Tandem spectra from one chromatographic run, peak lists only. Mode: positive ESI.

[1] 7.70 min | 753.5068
> 40 %: 352.239, 707.498 | 10–40 %: 353.244, 356.273, 514.317, 524.302, 545.416, 708.502 | ≤ 10 %: 202.099, 242.129, 243.135, 298.201, 354.257, 357.267, 366.255, 427.292, 515.315, 525.303, 683.533, 709.371, 709.494, 751.505

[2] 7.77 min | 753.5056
> 40 %: 352.239, 707.499 | 10–40 %: 353.242, 356.265, 514.316, 524.301, 525.303, 708.500 | ≤ 10 %: 175.082, 242.132, 323.217, 354.257, 357.273, 366.257, 408.299, 409.297, 545.416, 546.420, 705.484, 709.495, 710.376, 711.375

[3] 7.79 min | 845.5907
> 40 %: 845.594 | ≤ 10 %: 709.546, 710.542

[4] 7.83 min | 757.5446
> 40 %: 757.545 | ≤ 10 %: 352.240, 353.239, 354.243, 408.297, 515.319, 524.308, 525.301, 545.429, 546.429, 557.367, 707.499, 708.501, 709.508

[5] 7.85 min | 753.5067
> 40 %: 352.239, 707.502 | 10–40 %: 353.241, 356.272, 408.300, 514.320, 524.303, 525.309, 545.424, 708.501, 709.504 | ≤ 10 %: 175.085, 242.132, 298.187, 337.217, 354.252, 515.317, 533.417, 546.425, 557.362, 683.529, 684.550

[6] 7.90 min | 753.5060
> 40 %: 352.241, 707.504 | 10–40 %: 353.244, 514.316, 524.301, 708.509 | ≤ 10 %: 163.079, 202.098, 242.130, 323.215, 324.216, 354.249, 356.273, 362.228, 408.302, 515.322, 525.310, 545.427, 546.434, 683.532, 709.382, 709.504

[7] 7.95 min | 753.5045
> 40 %: 352.241, 707.501 | 10–40 %: 353.245, 356.271, 514.323, 524.306, 525.307, 545.424, 708.504 | ≤ 10 %: 175.089, 202.096, 298.204, 323.218, 324.216, 354.254, 408.305, 427.289, 705.486, 706.497, 709.375, 709.502, 751.525

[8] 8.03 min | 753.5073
> 40 %: 352.239, 707.499 | 10–40 %: 353.244, 408.301, 514.314, 524.298, 525.303, 545.427, 708.503, 709.498 | ≤ 10 %: 175.083, 202.101, 215.112, 242.132, 323.212, 354.254, 356.272, 362.220, 366.251, 515.318, 546.420, 706.479

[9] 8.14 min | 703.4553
> 40 %: 703.452 | ≤ 10 %: 419.185

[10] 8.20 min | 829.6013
> 40 %: 829.603 | ≤ 10 %: 770.533

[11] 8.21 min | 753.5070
> 40 %: 352.240, 707.502, 708.504 | 10–40 %: 353.247, 356.269, 408.303, 514.318, 524.303, 525.304, 545.417, 709.510 | ≤ 10 %: 202.096, 242.129, 298.190, 323.219, 354.253, 492.267, 515.325, 683.530, 705.486, 711.386

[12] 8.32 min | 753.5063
> 40 %: 352.243, 707.506, 708.509 | 10–40 %: 353.244, 356.272, 514.319, 524.307 | ≤ 10 %: 242.133, 323.211, 354.256, 366.253, 408.308, 409.306, 525.308, 539.319, 545.430, 705.489, 709.514

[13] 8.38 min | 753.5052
> 40 %: 352.238, 707.500, 708.504 | 10–40 %: 353.243, 356.272, 408.302, 514.318, 524.301 | ≤ 10 %: 242.131, 270.171, 323.208, 324.209, 354.246, 357.274, 366.250, 409.306, 515.318, 525.297, 545.418, 546.424, 706.490, 709.508

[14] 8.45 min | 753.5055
> 40 %: 352.236, 707.492, 708.496 | 10–40 %: 353.240, 356.264, 408.297, 514.313, 524.298, 525.300, 545.414, 709.494 | ≤ 10 %: 242.122, 298.192, 323.207, 325.222, 354.245, 357.276, 362.215, 515.314, 546.413, 705.470

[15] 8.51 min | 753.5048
> 40 %: 352.236, 707.491 | 10–40 %: 353.237, 356.266, 514.312, 524.294, 708.499 | ≤ 10 %: 228.114, 242.128, 323.207, 354.244, 357.263, 377.234, 408.298, 409.302, 422.315, 515.310, 525.299, 545.411, 546.414, 705.477, 709.490

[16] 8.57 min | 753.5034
> 40 %: 352.236, 353.237, 707.491 | 10–40 %: 356.267, 408.294, 514.309, 524.297, 545.410, 708.494, 709.496 | ≤ 10 %: 175.083, 202.093, 242.120, 323.206, 354.255, 409.300, 492.264, 515.319, 525.301, 546.413, 705.468, 709.380

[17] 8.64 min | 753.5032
> 40 %: 352.236, 707.491 | 10–40 %: 353.237, 514.310, 524.297, 525.298, 708.499, 709.496 | ≤ 10 %: 175.084, 188.088, 242.128, 354.249, 356.267, 357.271, 408.296, 422.316, 492.273, 515.310, 545.406, 546.416, 711.380

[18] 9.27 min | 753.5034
> 40 %: 352.241, 707.499 | 10–40 %: 353.240, 356.275, 408.303, 524.304, 708.508 | ≤ 10 %: 298.193, 323.215, 354.247, 514.320, 515.323, 525.295, 545.428, 709.498, 711.397

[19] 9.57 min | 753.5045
> 40 %: 352.240, 707.505 | 10–40 %: 353.245, 354.254, 514.317, 524.304, 705.488, 708.504 | ≤ 10 %: 242.130, 254.129, 298.197, 323.215, 325.224, 350.225, 355.264, 356.271, 366.261, 408.300, 515.325, 545.429, 706.491, 709.506

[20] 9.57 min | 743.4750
> 40 %: 352.240 | 10–40 %: 353.245, 354.254, 707.501, 708.505 | ≤ 10 %: 323.218, 355.254, 356.268, 408.301, 514.324, 524.306, 525.303, 545.424, 705.479, 706.494, 709.504

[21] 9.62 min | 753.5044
> 40 %: 352.240 | 10–40 %: 353.243, 354.250, 707.501, 708.505 | ≤ 10 %: 215.111, 228.111, 242.128, 323.210, 355.259, 356.269, 366.249, 408.303, 409.303, 492.279, 514.318, 515.315, 524.297, 525.305, 545.417, 705.486, 706.486

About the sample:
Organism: Pseudoalteromonas
Instrument: micrOTOF-Q II
Study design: A collection of about 250 Pseudoalteromonas strains from two sources, the Technical University of Denmark and INDICASAT in Panama, was profiled by mass spectrometry. The runs are individual strain extracts with no designed treatment comparison.
Collection: Technical University of Denmark
Study: Large Pseudoalteromonas v1
Tags: proteomics
